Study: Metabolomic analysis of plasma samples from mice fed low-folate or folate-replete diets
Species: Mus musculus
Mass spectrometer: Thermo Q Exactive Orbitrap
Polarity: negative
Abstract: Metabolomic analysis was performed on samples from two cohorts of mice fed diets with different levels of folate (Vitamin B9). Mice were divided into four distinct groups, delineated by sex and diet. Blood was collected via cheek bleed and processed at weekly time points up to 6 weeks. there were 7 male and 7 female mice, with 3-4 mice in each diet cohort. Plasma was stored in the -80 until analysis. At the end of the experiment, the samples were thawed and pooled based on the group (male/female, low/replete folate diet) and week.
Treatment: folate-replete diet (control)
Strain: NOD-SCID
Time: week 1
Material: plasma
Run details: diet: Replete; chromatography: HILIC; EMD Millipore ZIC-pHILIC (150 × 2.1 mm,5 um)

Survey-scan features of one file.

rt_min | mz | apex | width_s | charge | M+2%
0.05 | 94.981 | 3.0e6 | 5 | - | -
0.31 | 94.981 | 3.1e6 | 28 | - | -
0.31 | 172.958 | 5.6e5 | 19 | - | -
0.70 | 94.981 | 3.1e6 | 11 | - | -
0.84 | 94.981 | 3.1e6 | 6 | - | -
1.10 | 94.981 | 3.1e6 | 16 | - | -
1.26 | 94.981 | 3.2e6 | 7 | 1 | -
1.37 | 172.958 | 6.6e5 | 53 | - | -
1.43 | 172.958 | 6.3e5 | 5 | - | -
1.47 | 94.981 | 3.2e6 | 19 | - | -
1.51 | 296.086 | 2.3e6 | 8 | 2 | -
1.51 | 297.084 | 1.7e6 | 8 | 2 | -
1.53 | 465.305 | 2.6e6 | 9 | 1 | -
1.54 | 278.226 | 1.6e6 | 8 | 2 | -
1.54 | 857.525 | 1.4e6 | 20 | 1 | -
1.54 | 484.306 | 1.3e6 | 9 | 1 | -
1.54 | 883.540 | 1.2e6 | 14 | 1 | -
1.56 | 885.556 | 8.3e6 | 26 | - | -
1.56 | 654.305 | 2.3e6 | 9 | 1 | 5
1.56 | 557.460 | 1.8e6 | 12 | 1 | -
1.56 | 945.362 | 1.5e6 | 10 | 1 | 19
1.56 | 559.475 | 1.2e6 | 12 | 1 | -
1.56 | 555.444 | 8.9e5 | 10 | 1 | -
1.56 | 626.274 | 5.7e5 | 9 | 1 | -
1.58 | 869.580 | 1.2e6 | 23 | - | -
1.60 | 284.260 | 7.8e5 | 10 | - | -
1.60 | 282.280 | 6.3e5 | 10 | - | -
1.62 | 886.559 | 4.3e6 | 25 | 1 | 16
1.62 | 312.291 | 1.5e6 | 12 | 1 | -
1.62 | 123.902 | 8.9e5 | 57 | - | -
1.62 | 840.547 | 7.0e5 | 15 | - | -
1.62 | 816.545 | 6.3e5 | 16 | - | -
1.62 | 429.375 | 6.0e5 | 14 | 1 | -
1.62 | 355.265 | 5.9e5 | 13 | - | -
1.64 | 842.562 | 6.6e6 | 17 | 1 | -
1.64 | 866.562 | 5.0e6 | 16 | 1 | -
1.64 | 309.280 | 4.2e6 | 15 | 1 | -
1.64 | 844.577 | 4.1e6 | 21 | 1 | -
1.64 | 868.576 | 2.7e6 | 16 | - | -
1.64 | 339.201 | 1.3e6 | 16 | 1 | -
1.64 | 892.577 | 1.2e6 | 14 | 1 | -
1.64 | 331.265 | 1.1e6 | 14 | - | -
1.64 | 337.206 | 9.2e5 | 15 | 1 | -
1.64 | 762.514 | 5.4e5 | 14 | 1 | -
1.66 | 283.264 | 4.2e7 | 16 | 1 | 2
1.66 | 327.234 | 3.2e7 | 14 | 1 | -
1.66 | 818.560 | 1.1e7 | 22 | 1 | -
1.66 | 325.185 | 5.3e6 | 16 | 1 | -
1.66 | 870.593 | 3.2e6 | 25 | 1 | -
1.66 | 353.201 | 1.7e6 | 15 | 1 | -
1.66 | 311.296 | 8.8e5 | 14 | - | -
1.66 | 295.264 | 7.1e5 | 15 | - | -
1.66 | 697.485 | 6.0e5 | 13 | - | -
1.66 | 381.232 | 5.5e5 | 18 | - | -
1.68 | 846.593 | 5.2e6 | 36 | 1 | -
1.68 | 311.169 | 3.8e6 | 15 | 1 | -
1.68 | 329.249 | 3.4e6 | 14 | 1 | -
1.68 | 309.174 | 3.1e6 | 14 | 1 | -
1.68 | 307.265 | 3.0e6 | 14 | 1 | -
1.68 | 293.180 | 2.6e6 | 16 | 1 | -
1.68 | 894.592 | 1.5e6 | 17 | 1 | -
1.68 | 397.227 | 8.1e5 | 21 | 1 | -
1.70 | 281.249 | 1.8e8 | 15 | 1 | 2
1.70 | 303.233 | 2.0e7 | 14 | 1 | 4
1.70 | 265.148 | 1.1e7 | 11 | 1 | 5
1.70 | 374.246 | 8.3e6 | 17 | 1 | -
1.70 | 305.249 | 5.9e6 | 15 | 1 | 3
1.70 | 301.218 | 3.9e6 | 13 | - | -
1.70 | 94.981 | 3.0e6 | 8 | - | -
1.70 | 298.943 | 2.5e6 | 7 | - | -
1.70 | 297.154 | 2.1e6 | 11 | 1 | -
1.70 | 255.247 | 1.6e6 | 14 | - | -
1.70 | 255.244 | 1.2e6 | 14 | - | -
1.70 | 255.125 | 5.7e5 | 13 | - | -
1.72 | 279.233 | 1.8e8 | 14 | 1 | 3
1.72 | 277.218 | 3.0e7 | 13 | 1 | 4
1.72 | 269.249 | 1.9e6 | 16 | 1 | -
1.72 | 299.260 | 1.3e6 | 13 | 1 | -
1.72 | 577.376 | 8.2e5 | 21 | - | -
1.72 | 507.273 | 5.8e5 | 18 | - | -
1.74 | 255.233 | 2.3e8 | 14 | 1 | 1
1.74 | 253.218 | 1.2e8 | 13 | 1 | 1
1.74 | 241.218 | 2.7e6 | 13 | 1 | -
1.74 | 267.233 | 2.4e6 | 13 | 1 | -
1.74 | 251.202 | 1.5e6 | 10 | 1 | -
1.74 | 291.626 | 7.3e5 | 17 | - | -
1.74 | 234.065 | 6.4e5 | 11 | - | -
1.76 | 227.202 | 5.0e7 | 11 | 1 | 1
1.76 | 297.244 | 1.8e6 | 14 | - | -
1.76 | 344.154 | 1.7e6 | 10 | 1 | -
1.76 | 278.249 | 1.2e6 | 22 | - | -
1.76 | 295.229 | 1.1e6 | 11 | - | -
1.76 | 302.221 | 8.2e5 | 13 | - | -
1.76 | 249.186 | 7.8e5 | 13 | - | -
1.76 | 209.155 | 6.6e5 | 10 | - | -
1.76 | 445.333 | 6.2e5 | 16 | 1 | -
1.76 | 239.202 | 5.4e5 | 9 | - | -
1.77 | 225.186 | 1.2e7 | 10 | 1 | -
1.77 | 237.150 | 8.8e6 | 9 | 1 | -
1.77 | 280.265 | 5.0e6 | 22 | - | -
